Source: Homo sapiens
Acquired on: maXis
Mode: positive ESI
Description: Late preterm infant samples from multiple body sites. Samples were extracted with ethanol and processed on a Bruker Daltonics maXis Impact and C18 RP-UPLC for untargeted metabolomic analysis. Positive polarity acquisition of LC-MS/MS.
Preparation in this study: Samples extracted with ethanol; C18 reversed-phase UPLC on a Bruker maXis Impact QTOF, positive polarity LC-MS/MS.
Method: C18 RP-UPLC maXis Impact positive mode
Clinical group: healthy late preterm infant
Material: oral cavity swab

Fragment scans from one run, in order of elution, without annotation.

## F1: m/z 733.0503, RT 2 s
644.005	17
623.030	14
622.027	100
621.932	10
386.020	8
377.018	38
167.022	23
149.011	45
131.002	30

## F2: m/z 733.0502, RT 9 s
644.011	10
623.041	11
622.027	100
602.028	11
386.025	11
377.017	33
376.950	5
376.466	6
167.023	29
149.011	23
131.002	29

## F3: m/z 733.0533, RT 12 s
644.009	24
623.033	14
622.030	100
602.021	15
386.031	11
377.020	40
167.023	16
149.013	46
131.002	33

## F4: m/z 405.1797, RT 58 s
263.080	40
246.075	9
245.070	73
235.085	31
227.060	8
218.078	7
217.075	100
199.065	40
181.053	8
143.106	3

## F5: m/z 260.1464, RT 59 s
235.085	7
217.075	50
199.064	24
191.058	5
181.052	5
180.091	53
173.997	4
173.048	5
171.086	100
163.005	3
162.082	11
159.034	4
155.037	5
151.071	6
147.033	5
146.002	5
145.020	3
144.994	3
144.062	11
143.986	3
143.108	3
135.058	4
127.051	16
125.095	10
118.047	24
107.086	4
85.068	4

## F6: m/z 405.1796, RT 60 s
341.162	6
264.086	5
263.080	37
246.073	12
245.069	83
235.085	40
227.060	11
218.078	7
217.075	100
200.064	3
199.064	48
181.051	6

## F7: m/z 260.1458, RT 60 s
235.085	6
217.074	62
215.038	4
205.039	4
199.064	28
191.056	5
187.030	6
180.092	61
177.040	4
173.049	7
173.022	4
172.089	5
171.980	3
171.085	100
171.010	3
170.974	4
163.004	8
162.082	9
161.051	6
159.036	6
147.032	5
146.004	3
145.016	5
144.994	10
144.061	18
143.107	9
142.980	5
135.056	6
131.000	3
127.051	19
125.095	19
118.047	30
107.085	4
105.032	4
85.067	7
71.051	3

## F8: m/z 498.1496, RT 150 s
403.091	4
317.080	4
268.071	4
263.091	3
251.124	6
227.090	10
209.081	7
197.080	7
194.057	6
186.084	9
185.081	100
170.056	5
167.071	5
154.063	6
153.055	15
133.049	4
115.039	4

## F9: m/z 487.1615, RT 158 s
303.070	6
302.074	17
301.073	100
210.082	5
209.078	40

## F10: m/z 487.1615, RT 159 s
303.070	7
302.077	16
301.073	100
261.064	3
210.082	5
209.078	42

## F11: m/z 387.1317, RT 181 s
265.039	3
251.070	3
250.068	8
249.065	89
247.026	6
232.056	8
231.054	100
214.047	4
213.043	36
211.096	3
195.030	7
193.039	5

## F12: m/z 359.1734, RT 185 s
236.088	11
235.085	100
233.069	7
218.079	5
217.074	67
215.056	6
199.065	26
181.052	7
163.075	4
105.033	4

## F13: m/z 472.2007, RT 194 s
472.200	100
456.192	3
455.196	13
454.188	44
454.113	1
426.198	3
409.242	2
408.237	5
391.233	2
390.227	6
362.238	1
233.077	1
225.101	3
181.050	2
172.100	2
171.092	6
158.084	7
157.077	3

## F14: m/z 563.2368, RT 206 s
563.236	7
320.110	16
319.106	100
302.100	4
301.095	35
267.157	4
263.079	28
245.069	13
227.059	4

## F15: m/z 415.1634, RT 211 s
415.161	6
281.090	6
264.083	10
263.080	100
246.073	9
245.069	92
227.059	26
209.047	5
189.044	4

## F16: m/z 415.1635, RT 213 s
415.162	5
281.090	7
264.084	10
263.080	100
246.074	9
245.069	97
227.058	29
209.048	6
189.043	6
171.034	4

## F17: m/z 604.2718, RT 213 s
433.177	5
417.171	3
416.164	15
415.163	100
307.151	13
281.090	5
264.083	6
263.079	85
263.033	3
246.074	4
245.068	32
227.058	7
181.050	6

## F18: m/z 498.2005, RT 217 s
495.262	4
355.123	5
309.100	6
301.094	3
299.164	5
291.090	7
281.151	21
269.092	3
268.095	26
268.065	3
259.091	7
225.045	5
207.032	3
188.112	3
187.111	25
185.047	9
181.049	4
177.006	8
161.097	6
158.998	6
147.080	17
145.061	3
134.071	4
133.065	27
108.052	8
107.049	100

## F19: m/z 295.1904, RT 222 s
293.136	4
285.064	4
267.057	4
237.090	8
233.032	5
230.070	4
219.080	6
216.026	8
215.022	100
211.076	5
209.089	4
197.012	62
181.102	4
179.000	38
175.114	3
164.074	3
160.990	20
159.115	5
153.092	4
149.060	5
145.102	3
135.081	5
133.064	4
131.088	4
125.096	4
107.050	4
105.034	18
95.051	3

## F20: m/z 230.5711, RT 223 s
216.025	8
215.022	84
198.015	5
197.012	57
181.037	3
179.001	30
163.027	6
160.991	13
150.062	8
149.059	48
106.037	9
105.034	100
95.050	12
77.040	8

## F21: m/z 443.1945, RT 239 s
443.197	8
441.242	4
295.105	7
278.098	16
277.095	100
260.087	7
259.085	60
241.075	15
233.078	11
203.059	6

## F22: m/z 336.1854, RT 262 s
336.182	98
291.108	14
253.104	14
243.094	11
215.019	19
193.079	12
167.071	100
151.009	13
149.009	20
105.033	11

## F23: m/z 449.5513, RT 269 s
447.270	68
447.230	100
433.250	50
387.227	32
357.196	40
335.187	84
335.148	34
333.134	50
309.132	32
291.159	39
275.120	32
273.099	37
257.105	37
251.124	33
245.139	48
225.110	43
207.096	33
175.072	33

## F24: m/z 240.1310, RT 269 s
231.090	5
213.083	6
163.077	21
149.014	4
106.037	13
105.034	100
77.038	7

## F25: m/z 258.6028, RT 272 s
233.033	5
229.036	3
216.025	7
215.022	84
211.028	5
198.015	5
197.012	58
193.018	3
179.002	28
164.079	5
163.076	29
160.991	14
112.990	3
106.038	10
105.034	100
95.051	4
77.040	4

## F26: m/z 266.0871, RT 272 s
253.014	25
235.003	5
230.994	8
212.983	14
211.981	3
210.990	3
210.027	5
209.026	32
207.032	5
200.983	4
191.013	7
187.005	5
169.997	3
168.994	35
166.999	3
163.075	13
151.985	5
150.984	69
149.991	4
148.989	16
146.973	5
132.974	5
130.979	12
106.038	7
105.034	100
95.050	13
81.035	4
77.041	5

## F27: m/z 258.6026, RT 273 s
233.032	7
229.038	6
216.026	8
215.022	96
211.027	8
198.016	5
197.012	64
193.018	3
180.004	4
179.001	31
164.078	6
163.076	25
160.992	14
133.016	3
115.007	3
106.037	12
105.034	100
95.049	7

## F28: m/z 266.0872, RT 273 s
254.014	4
253.014	24
230.995	8
229.987	3
215.025	5
212.984	20
210.991	3
210.029	3
209.066	4
209.027	32
207.026	4
200.985	5
194.974	6
191.013	9
187.005	4
182.974	4
168.994	45
168.969	4
164.988	4
163.073	19
153.995	3
151.986	5
150.984	73
148.990	17
146.976	6
132.972	6
130.977	15
126.984	5
106.038	10
105.034	100
95.049	8
77.039	9

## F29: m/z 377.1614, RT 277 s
314.100	5
313.095	27
296.088	7
295.085	45
277.075	7
259.105	6
258.101	100
255.054	5
233.034	4
216.025	4
215.022	58
209.068	12
206.088	11
198.015	3
197.083	21
197.012	36
191.059	9
179.002	18
160.990	7
157.054	3
145.071	7
105.034	19

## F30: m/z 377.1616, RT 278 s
319.048	3
314.098	5
313.095	31
296.088	9
295.085	57
277.074	9
259.105	4
258.101	100
255.055	7
233.032	5
216.026	9
215.022	77
209.069	13
207.053	4
206.088	13
198.016	3
197.083	24
197.012	48
191.059	12
189.043	3
179.001	26
173.049	4
163.075	4
160.991	9
154.075	5
145.070	10
106.037	3
105.034	33
